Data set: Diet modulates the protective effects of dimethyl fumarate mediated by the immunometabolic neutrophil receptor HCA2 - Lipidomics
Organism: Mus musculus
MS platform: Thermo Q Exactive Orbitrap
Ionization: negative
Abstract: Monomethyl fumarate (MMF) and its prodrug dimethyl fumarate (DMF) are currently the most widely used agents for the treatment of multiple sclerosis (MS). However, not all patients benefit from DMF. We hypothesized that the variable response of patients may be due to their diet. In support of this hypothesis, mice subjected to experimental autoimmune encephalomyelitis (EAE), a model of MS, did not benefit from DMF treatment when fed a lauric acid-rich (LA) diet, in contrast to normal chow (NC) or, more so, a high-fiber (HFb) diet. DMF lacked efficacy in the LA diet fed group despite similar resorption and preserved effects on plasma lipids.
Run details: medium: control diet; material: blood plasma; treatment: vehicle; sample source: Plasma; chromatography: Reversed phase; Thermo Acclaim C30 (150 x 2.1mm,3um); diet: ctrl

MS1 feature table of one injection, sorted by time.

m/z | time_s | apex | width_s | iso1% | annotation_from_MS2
303.232 | 153 | 4.3e6 | 14 | - |
582.283 | 153 | 3.1e6 | 17 | 51 |
1651.997 | 153 | 2.2e6 | 11 | - |
656.318 | 153 | 1.5e6 | 11 | - |
1175.647 | 153 | 8.4e5 | 19 | - |
1107.662 | 156 | 1.9e7 | 12 | 53 |
632.356 | 156 | 1.4e6 | 17 | - |
564.330 | 159 | 2.2e8 | 16 | 30 | LPC 18:2, C26H50NO7P [M+HCOO]-
504.309 | 159 | 1.0e8 | 13 | 28 | C25H47NO7P-
1083.662 | 159 | 2.9e7 | 13 | 64 |
279.232 | 159 | 8.1e6 | 16 | 22 |
500.278 | 159 | 7.9e6 | 13 | 27 |
1602.994 | 159 | 4.9e6 | 11 | 103 |
1626.991 | 159 | 3.4e6 | 13 | 107 |
578.345 | 159 | 2.0e6 | 13 | - |
1019.610 | 159 | 1.2e6 | 13 | - |
558.283 | 162 | 3.6e6 | 16 | 39 |
608.357 | 162 | 3.4e6 | 13 | 42 |
526.314 | 162 | 2.4e6 | 19 | - |
1151.648 | 162 | 2.2e6 | 13 | - |
632.318 | 162 | 1.9e6 | 22 | - | C28H52NNaO11P-
2123.318 | 162 | 1.4e6 | 11 | - |
476.277 | 164 | 8.0e6 | 13 | 26 | LPE 18:2, C23H44NO7P [M-H]-
995.610 | 164 | 2.1e6 | 11 | - |
534.283 | 166 | 4.3e6 | 13 | 30 |
552.330 | 172 | 1.1e6 | 17 | - |
1059.662 | 172 | 1.1e6 | 8 | - |
590.346 | 175 | 1.4e7 | 17 | 33 | LPC 20:3, C28H52NO7P [M+HCOO]-
530.324 | 175 | 9.2e6 | 14 | 35 | C27H49NO7P-
554.324 | 177 | 1.5e6 | 22 | 30 |
339.199 | 180 | 1.5e6 | 17 | - |
1837.105 | 180 | 1.1e6 | 11 | - |
1748.053 | 180 | 1.1e6 | 17 | - |
1793.080 | 180 | 1.1e6 | 11 | - |
1659.997 | 180 | 1.0e6 | 11 | - |
608.317 | 183 | 1.8e6 | 27 | - |
540.330 | 186 | 2.8e8 | 14 | 28 |
1035.663 | 186 | 5.4e7 | 14 | 56 |
1530.994 | 186 | 1.2e7 | 11 | 77 |
2027.327 | 186 | 4.2e6 | 17 | - |
1103.649 | 186 | 3.0e6 | 17 | 41 |
1598.982 | 186 | 1.3e6 | 14 | 147 |
480.309 | 189 | 9.9e7 | 14 | 29 |
255.233 | 189 | 4.8e6 | 14 | - |
584.357 | 189 | 3.4e6 | 14 | - | C27H55NO10P-
1068.722 | 192 | 3.6e6 | 13 | - |
1557.007 | 192 | 2.7e6 | 16 | 95 |
947.610 | 192 | 2.1e6 | 16 | - |
573.389 | 194 | 2.0e7 | 14 | 38 |
513.368 | 194 | 1.3e7 | 14 | 23 |
1061.678 | 194 | 1.1e7 | 14 | 61 |
452.278 | 194 | 1.0e7 | 11 | 21 | LPE 16:0, C21H44NO7P [M-H]-
510.283 | 194 | 6.1e6 | 14 | 20 |
572.383 | 194 | 1.8e6 | 11 | - |
973.625 | 194 | 1.5e6 | 11 | - |
566.345 | 197 | 9.6e7 | 11 | 30 |
506.324 | 197 | 5.5e7 | 11 | 28 |
1087.693 | 197 | 5.9e6 | 11 | 78 |
281.248 | 197 | 4.1e6 | 14 | 22 |
1094.738 | 197 | 2.6e6 | 11 | 59 |
634.333 | 197 | 1.5e6 | 14 | - |
288.292 | 197 | 9.9e5 | 11 | - |
473.281 | 200 | 1.4e6 | 11 | - |
478.292 | 202 | 6.6e6 | 11 | 26 | LPE 18:1, C23H46NO7P [M-H]-
485.337 | 202 | 5.9e6 | 14 | 23 |
543.342 | 202 | 3.7e6 | 11 | - |
536.298 | 202 | 3.2e6 | 15 | 28 |
2146.290 | 202 | 1.6e6 | 17 | 108 |
1768.074 | 202 | 9.2e5 | 15 | 62 |
2190.319 | 202 | 8.9e5 | 15 | 99 |
2014.218 | 205 | 3.7e6 | 18 | 106 |
2058.243 | 205 | 2.8e6 | 18 | 100 |
2102.267 | 205 | 1.8e6 | 18 | 109 |
489.259 | 205 | 8.9e5 | 11 | - |
1812.101 | 205 | 8.1e5 | 15 | 115 |
1882.141 | 208 | 6.9e6 | 20 | 94 |
1926.167 | 208 | 5.8e6 | 17 | 104 |
1970.192 | 208 | 4.5e6 | 20 | 102 |
592.360 | 208 | 2.4e6 | 15 | 29 | LPC 20:2, C28H54NO7P [M+HCOO]-
532.339 | 208 | 1.9e6 | 15 | 31 |
1794.090 | 211 | 8.4e6 | 17 | 92 |
1838.115 | 211 | 8.2e6 | 17 | 101 |
655.419 | 211 | 5.0e6 | 12 | 44 |
653.404 | 211 | 1.2e6 | 12 | 47 |
1706.039 | 214 | 9.5e6 | 18 | 83 |
1750.065 | 214 | 9.4e6 | 18 | 87 |
466.328 | 214 | 2.3e6 | 15 | 18 | C23H49NO6P-
1662.014 | 217 | 7.9e6 | 17 | 94 |
1617.987 | 217 | 7.0e6 | 17 | 83 |
554.344 | 217 | 6.4e6 | 14 | 29 |
494.324 | 217 | 2.7e6 | 14 | 27 | C24H49NO7P-
526.350 | 217 | 1.9e6 | 12 | 26 |
436.281 | 217 | 8.3e5 | 8 | - |
1573.961 | 220 | 5.3e6 | 16 | 84 |
1529.936 | 220 | 3.8e6 | 16 | 85 |
1485.910 | 223 | 2.8e6 | 13 | 75 |
660.167 | 223 | 2.2e6 | 21 | 40 |
1441.885 | 223 | 1.7e6 | 16 | 79 |
570.171 | 223 | 1.5e6 | 21 | 42 |
1397.858 | 223 | 1.0e6 | 13 | 63 |
